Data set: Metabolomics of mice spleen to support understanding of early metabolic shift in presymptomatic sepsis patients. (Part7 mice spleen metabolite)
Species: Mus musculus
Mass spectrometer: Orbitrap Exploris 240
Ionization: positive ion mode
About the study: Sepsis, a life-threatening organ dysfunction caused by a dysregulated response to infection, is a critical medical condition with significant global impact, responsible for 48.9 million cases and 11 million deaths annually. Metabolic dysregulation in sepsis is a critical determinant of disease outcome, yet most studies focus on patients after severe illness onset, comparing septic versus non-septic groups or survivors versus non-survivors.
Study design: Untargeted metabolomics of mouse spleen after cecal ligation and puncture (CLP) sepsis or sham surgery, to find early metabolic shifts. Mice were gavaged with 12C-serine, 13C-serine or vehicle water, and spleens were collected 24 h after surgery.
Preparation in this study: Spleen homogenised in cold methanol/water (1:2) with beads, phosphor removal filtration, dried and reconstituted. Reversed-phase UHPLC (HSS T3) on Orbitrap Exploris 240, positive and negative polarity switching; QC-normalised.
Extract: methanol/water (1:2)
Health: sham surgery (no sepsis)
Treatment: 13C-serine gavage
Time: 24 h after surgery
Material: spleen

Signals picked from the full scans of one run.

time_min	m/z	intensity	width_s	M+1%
7.56	158.027	2.2e6	3	-
7.57	197.151	6.9e5	3	-
7.57	109.065	5.9e5	3	-
7.57	83.086	5.4e5	3	-
7.57	315.134	3.8e5	3	-
7.57	151.112	3.7e5	9	-
7.57	798.563	2.9e5	6	-
7.59	214.180	2.5e6	3	-
7.59	287.149	2.1e6	3	-
7.59	347.170	1.2e6	3	-
7.59	268.188	9.8e5	3	-
7.59	236.162	8.5e5	3	-
7.59	179.143	3.0e5	7	-
7.59	227.127	2.8e5	13	-
7.60	247.130	9.4e5	3	-
7.61	207.138	2.3e6	3	-
7.61	203.128	1.4e6	3	-
7.61	417.265	5.2e5	3	-
7.61	185.117	4.0e5	8	-
7.62	216.196	8.3e5	3	-
7.62	439.278	7.4e5	3	-
7.62	225.110	5.2e5	3	-
7.62	238.178	4.8e5	3	-
7.62	217.143	3.9e5	3	-
7.63	181.122	9.5e5	4	-
7.63	483.304	9.2e5	3	-
7.63	505.317	8.5e5	3	-
7.63	461.291	7.3e5	3	-
7.64	527.330	7.4e5	3	52
7.64	549.343	5.8e5	3	-
7.64	571.858	3.0e5	3	-
7.65	87.044	2.5e6	3	-
7.65	205.143	1.2e6	3	-
7.65	381.254	1.2e6	3	-
7.66	241.141	7.0e5	3	-
7.66	186.149	5.9e5	4	-
7.66	187.133	4.1e5	3	-
7.66	169.122	3.5e5	16	-
7.66	201.149	3.5e5	7	-
7.66	137.096	3.0e5	3	-
7.66	209.115	2.8e5	3	-
7.67	332.161	2.4e6	3	19
7.67	257.222	1.2e6	3	-
7.67	315.134	7.6e5	3	-
7.67	367.269	7.0e5	5	-
7.67	337.116	7.0e5	3	-
7.67	144.138	6.4e5	3	-
7.68	163.075	8.7e5	4	-
7.68	384.296	7.9e5	5	-
7.71	259.238	1.7e6	3	-
7.71	235.169	3.4e5	5	-
7.72	266.173	2.2e6	3	-
7.72	217.122	7.8e5	3	-
7.72	267.195	5.5e5	5	-
7.72	200.165	4.6e5	3	-
7.72	198.185	3.4e5	3	-
7.73	299.062	1.2e6	3	-
7.74	495.224	1.3e6	3	-
7.74	378.212	1.2e6	3	-
7.74	113.060	7.6e5	4	-
7.74	304.175	6.4e5	3	-
7.74	199.180	4.0e5	5	-
7.75	229.180	2.3e6	4	14
7.75	177.055	2.3e6	3	-
7.75	266.152	2.2e6	3	16
7.75	149.023	1.9e6	3	-
7.75	298.178	1.6e6	3	-
7.75	243.195	1.5e6	3	-
7.75	242.212	1.0e6	3	-
7.75	227.212	8.1e5	3	-
7.75	246.222	3.9e5	4	-
7.76	135.080	2.2e6	3	-
7.76	107.049	1.2e6	3	-
7.76	95.085	6.6e5	5	-
7.76	841.707	4.3e5	3	-
7.76	97.101	3.9e5	4	-
7.76	133.101	3.0e5	3	-
7.76	151.148	2.9e5	3	-
7.77	109.101	1.3e6	5	-
7.77	789.225	6.0e5	4	-
7.77	127.112	2.9e5	5	-
7.78	241.178	5.9e5	3	-
7.78	255.158	4.8e5	7	-
7.78	617.357	3.5e5	3	-
7.81	346.222	7.8e5	3	-
7.81	191.164	6.0e5	3	-
7.82	225.043	1.4e6	3	-
7.82	265.053	6.5e5	3	-
7.82	207.032	5.0e5	3	-
7.82	239.059	4.0e5	3	-
7.83	448.218	1.8e6	3	-
7.83	237.079	8.8e5	3	-
7.83	264.055	8.2e5	3	-
7.83	215.164	4.8e5	5	-
7.83	966.378	3.9e5	3	-
7.83	183.138	3.2e5	7	-
7.83	219.138	3.0e5	5	-
7.83	87.077	2.8e5	21	-
7.84	170.154	8.0e5	3	-
7.84	237.157	7.8e5	3	-
7.84	240.196	4.8e5	3	-
7.84	241.141	4.1e5	3	-
7.84	353.232	3.2e5	5	-
7.84	100.076	3.1e5	5	-
7.85	265.104	1.1e6	3	-
7.85	308.170	7.0e5	3	-
7.85	237.147	4.2e5	5	-
7.85	137.132	3.6e5	3	-
7.85	197.154	3.4e5	21	-
7.86	317.243	6.8e5	3	-
7.86	442.338	5.8e5	5	-
7.86	102.091	3.4e5	4	-
7.88	174.992	1.3e6	4	-
7.88	534.255	1.2e6	3	-
7.88	350.987	6.1e5	3	-
7.88	348.990	5.9e5	3	-
7.88	254.994	5.4e5	3	-
7.88	98.984	5.3e5	3	-
7.88	176.989	4.7e5	3	-
7.89	392.228	5.2e5	3	-
7.89	244.206	4.1e5	3	-
7.91	308.185	3.8e5	3	-
7.93	202.180	8.2e5	3	-
7.93	210.185	2.8e5	3	-
7.94	242.211	5.9e5	4	-
7.95	620.291	7.3e5	3	-
7.96	225.149	1.4e6	3	-
7.96	396.275	3.5e5	3	-
7.97	81.070	1.4e6	3	-
7.97	139.148	1.4e6	3	-
7.97	97.101	5.6e5	3	-
7.97	187.148	3.8e5	4	-
7.97	177.127	3.4e5	5	-
7.98	309.204	5.4e5	4	-
7.98	427.317	3.4e5	4	-
7.99	249.185	6.4e5	7	-
8.00	209.154	1.3e6	3	-
8.00	225.196	1.3e6	3	-
8.00	213.149	3.1e5	7	-
8.01	228.268	7.2e5	3	-
8.01	376.298	6.1e5	18	-
8.01	285.206	3.1e5	6	-
8.01	307.188	2.8e5	3	-
8.02	295.190	6.2e5	3	-
8.02	318.281	4.8e5	3	-
8.02	446.238	4.1e5	3	-
8.02	299.062	3.3e5	9	-
8.02	297.242	3.2e5	4	-
8.04	198.185	9.5e5	3	-
8.05	288.290	1.1e6	7	16
8.05	381.298	4.2e5	59	-
8.06	227.201	7.4e5	3	-
8.06	384.274	4.1e5	6	-
8.06	648.149	3.7e5	3	-
8.06	369.384	3.2e5	16	-
8.06	210.185	2.9e5	3	-
8.07	302.269	1.1e6	3	-
8.07	437.194	7.2e5	3	-
8.07	119.086	6.8e5	3	-
8.07	446.254	6.1e5	3	-
8.07	171.138	5.5e5	26	-
8.07	319.175	3.8e5	3	-
8.07	460.270	3.2e5	3	-
8.08	249.206	1.9e6	4	12
8.08	614.182	4.9e5	3	-
8.08	173.154	3.3e5	4	-
8.08	184.170	3.3e5	3	-
8.08	223.169	3.2e5	21	-
8.09	219.138	9.5e5	4	-
8.09	254.211	4.1e5	3	-
8.09	620.364	4.1e5	3	-
8.09	272.222	3.5e5	3	-
8.10	230.248	7.4e5	3	-
8.11	214.253	4.5e5	4	-
8.11	217.122	4.4e5	3	-
8.11	283.188	2.9e5	3	-
8.12	171.102	2.0e6	3	-
8.12	189.112	8.1e5	3	-
8.12	331.217	3.3e5	3	-
8.13	227.164	2.0e6	3	13
8.13	209.154	1.5e6	3	15
8.13	249.146	8.8e5	3	-
8.13	129.055	7.4e5	3	-
8.13	253.180	4.6e5	6	-
8.13	143.070	4.4e5	3	-
8.13	706.328	3.9e5	3	-
8.13	135.117	3.8e5	4	-
8.13	177.127	3.5e5	5	-
8.13	153.127	3.2e5	4	-
8.13	430.347	3.2e5	3	-
8.13	200.237	2.7e5	3	-
8.15	278.209	1.3e6	3	13
8.15	221.117	1.3e6	3	-
8.15	277.180	1.0e6	3	14
8.15	310.235	8.3e5	3	-
8.15	135.080	3.5e5	3	-
8.15	219.174	3.2e5	9	-
8.15	253.141	2.9e5	4	-
8.16	191.143	2.2e6	3	13
8.16	290.269	9.8e5	3	-
8.16	294.206	3.5e5	3	-
8.17	172.170	1.8e6	3	14
8.17	387.193	4.0e5	3	-
8.21	347.125	1.3e6	5	25
8.21	311.128	5.7e5	3	-
8.21	223.075	3.4e5	3	-
8.22	230.248	4.5e5	4	-
8.23	149.023	1.5e6	5	-
8.23	177.055	7.6e5	3	-
8.23	163.039	4.8e5	5	-
8.23	251.128	4.2e5	3	-
8.23	129.127	3.7e5	3	-
8.23	237.079	2.8e5	5	-
8.24	239.162	8.7e5	5	-
8.26	111.117	9.2e5	6	-
8.26	304.300	8.0e5	3	-
8.26	263.082	5.0e5	4	-
8.26	342.170	3.0e5	3	-
8.27	513.322	1.7e6	3	58
8.27	337.075	1.4e6	3	24
8.27	491.309	1.2e6	3	62
8.27	224.062	1.1e6	3	-
8.27	535.837	9.3e5	4	41
8.27	225.061	8.8e5	3	-
8.27	298.082	7.9e5	3	-
8.27	229.143	6.3e5	3	-
8.27	430.888	5.3e5	3	-
8.27	452.870	2.9e5	3	-
8.28	288.290	1.6e6	3	19
8.28	315.093	1.6e6	3	-
8.28	299.062	9.9e5	3	-
8.28	332.120	9.1e5	3	22
8.28	447.283	7.6e5	3	-
8.28	299.079	5.3e5	3	-
8.28	788.480	5.2e5	3	-
8.28	288.253	4.7e5	3	-
8.28	432.885	4.4e5	3	-
8.28	832.505	4.0e5	3	-
8.28	290.209	2.9e5	4	-
8.29	268.227	6.6e5	5	-
8.29	700.427	5.2e5	3	-
8.29	744.453	5.2e5	4	-
8.29	425.270	4.5e5	3	-
8.31	325.201	5.3e5	4	-
8.31	689.427	4.5e5	4	78
8.31	567.364	3.3e5	4	-
8.32	645.401	1.2e6	4	85
8.32	667.414	8.2e5	4	77
8.32	185.154	4.3e5	3	-
8.32	167.143	3.9e5	4	-
8.32	337.271	3.6e5	12	-
8.33	601.374	2.3e6	4	66
8.33	623.388	1.7e6	4	72
8.33	191.179	7.6e5	4	-
8.33	209.190	7.3e5	4	-
8.33	153.127	3.0e5	4	-
8.34	249.183	8.6e5	4	-
8.34	310.201	7.3e5	3	-
8.34	135.117	3.6e5	5	-
8.34	315.157	3.3e5	3	-
8.35	327.078	2.7e6	3	18
8.35	294.206	1.1e6	3	-
8.35	221.117	4.9e5	4	-
8.35	920.558	4.9e5	3	63
8.35	272.258	4.6e5	3	-
8.35	970.861	3.2e5	5	-
8.36	447.283	2.3e6	3	46
8.36	788.479	1.7e6	3	44
8.36	425.270	1.5e6	3	47
8.36	832.506	1.3e6	3	51
8.36	876.532	8.0e5	3	56
8.36	297.204	6.2e5	61	-
8.36	211.169	4.6e5	9	-
8.37	744.453	2.3e6	3	39
8.37	656.401	2.2e6	3	36
8.37	700.427	2.2e6	3	37
8.37	612.374	1.7e6	3	35
8.37	231.159	1.6e6	3	14
8.37	189.073	1.4e6	80	-
8.37	175.096	8.7e5	3	-
8.37	403.257	6.0e5	4	57
8.37	101.023	4.4e5	3	-
8.37	436.270	4.4e5	3	-
8.37	119.034	3.8e5	3	-
8.37	269.173	3.4e5	4	-
8.39	568.348	1.3e6	3	33
8.39	524.322	8.6e5	4	29
8.39	480.296	5.9e5	3	31
8.40	309.206	1.8e6	3	18
8.41	367.257	4.5e5	3	-
8.43	239.164	1.7e6	3	14
8.43	183.102	4.9e5	5	-
8.43	256.191	4.2e5	3	-
8.43	330.227	3.0e5	3	-
8.43	86.060	2.9e5	4	-
8.44	310.201	7.8e5	3	-
8.44	368.301	4.0e5	3	-
8.44	265.180	2.7e5	3	-
8.46	301.248	6.3e5	3	-
8.47	291.196	1.1e6	4	19
8.47	331.188	8.0e5	4	26
8.47	165.055	4.1e5	4	-
8.47	253.143	3.5e5	4	-
8.48	365.278	8.6e5	3	-
8.48	240.232	4.0e5	3	-
8.51	280.248	7.8e5	3	-
8.51	263.222	4.8e5	4	-
8.51	186.185	2.9e5	3	-
8.52	354.285	2.2e6	3	17
8.52	203.107	1.9e6	3	11
8.52	221.117	1.2e6	4	14
8.52	238.144	6.2e5	4	-
8.52	320.243	4.0e5	6	-
8.52	315.135	3.8e5	4	-
8.52	294.206	3.7e5	4	-
8.53	230.211	3.8e5	5	-
8.61	235.169	1.2e6	3	15
8.61	256.300	7.5e5	5	18
8.66	267.157	9.0e5	3	-
8.66	129.055	7.0e5	4	-
8.66	189.112	6.4e5	4	-
8.66	87.044	6.0e5	4	-
8.66	101.060	3.0e5	5	-
8.68	332.280	5.7e5	3	-
8.68	682.290	5.5e5	59	32
8.68	337.235	5.0e5	3	-
8.68	297.242	4.3e5	4	-
8.68	279.232	4.0e5	5	-
8.68	315.253	3.8e5	3	-
8.69	382.296	4.5e5	3	-
8.71	315.264	8.0e5	6	20
8.73	219.174	3.4e5	10	-
8.75	212.201	4.9e5	5	-
8.75	279.204	3.3e5	3	-
8.75	163.075	2.9e5	6	-
8.76	161.096	5.1e5	6	-
8.76	267.172	4.7e5	7	-
8.76	98.984	3.2e5	5	-
8.76	177.127	2.7e5	6	-
8.79	132.958	2.1e6	416	-
8.79	444.362	1.2e6	4	28
8.79	603.214	2.9e5	3	-
8.80	202.078	2.4e6	4	13
8.80	429.340	2.1e6	4	-
8.80	540.269	1.6e6	4	37
8.80	467.239	1.5e6	3	22
8.80	841.653	1.4e6	3	-
8.80	451.276	1.1e6	4	37
8.80	376.293	1.0e6	4	-
8.80	213.149	9.6e5	4	-
8.80	863.587	8.6e5	3	69
8.80	316.321	8.0e5	3	-
8.80	581.232	6.3e5	4	-
8.80	413.321	6.0e5	3	-
8.80	879.551	5.9e5	3	-
8.80	203.086	5.7e5	3	-
8.80	513.245	5.3e5	3	-
8.80	503.290	4.9e5	4	-
8.80	474.354	4.9e5	4	-
8.80	93.853	4.7e5	3	-
8.80	657.929	4.6e5	3	-
8.80	457.358	4.5e5	3	-
8.80	868.655	4.3e5	3	73
8.80	94.180	3.9e5	3	-
8.80	412.336	3.8e5	3	-
8.80	824.626	3.7e5	3	-
8.80	499.264	3.1e5	3	-
8.81	315.301	1.7e6	4	18
8.81	613.169	3.8e5	4	-
8.83	783.553	1.3e6	3	47
8.83	349.259	8.5e5	3	-
8.83	778.598	6.0e5	3	-
8.84	310.310	1.5e6	12	21
8.84	257.211	1.4e6	3	14
8.84	366.285	9.5e5	3	18
8.84	387.214	7.7e5	3	-
8.84	310.201	2.9e5	4	-
8.85	335.125	1.4e6	3	22
8.85	351.099	3.1e5	3	-
8.85	239.070	3.1e5	3	-
8.86	248.258	4.7e5	3	-
8.87	265.216	5.3e5	3	-
8.87	195.102	4.8e5	4	-
8.87	223.096	3.4e5	4	-
8.88	266.209	1.2e6	3	15
8.88	269.248	4.3e5	5	-
8.89	332.292	2.9e5	8	-
8.90	381.298	3.5e5	14	29
8.91	361.222	1.9e6	4	21
8.91	383.204	7.9e5	4	20
8.91	129.055	6.1e5	4	-
8.91	281.173	4.3e5	3	-
8.91	203.128	4.2e5	5	-
8.91	378.249	2.9e5	3	-
8.92	297.082	2.6e6	3	-
8.92	223.064	1.2e6	3	-
8.92	167.055	7.3e5	3	-
8.92	371.101	6.8e5	3	31
8.92	298.082	6.3e5	3	-
8.92	299.062	4.1e5	3	-
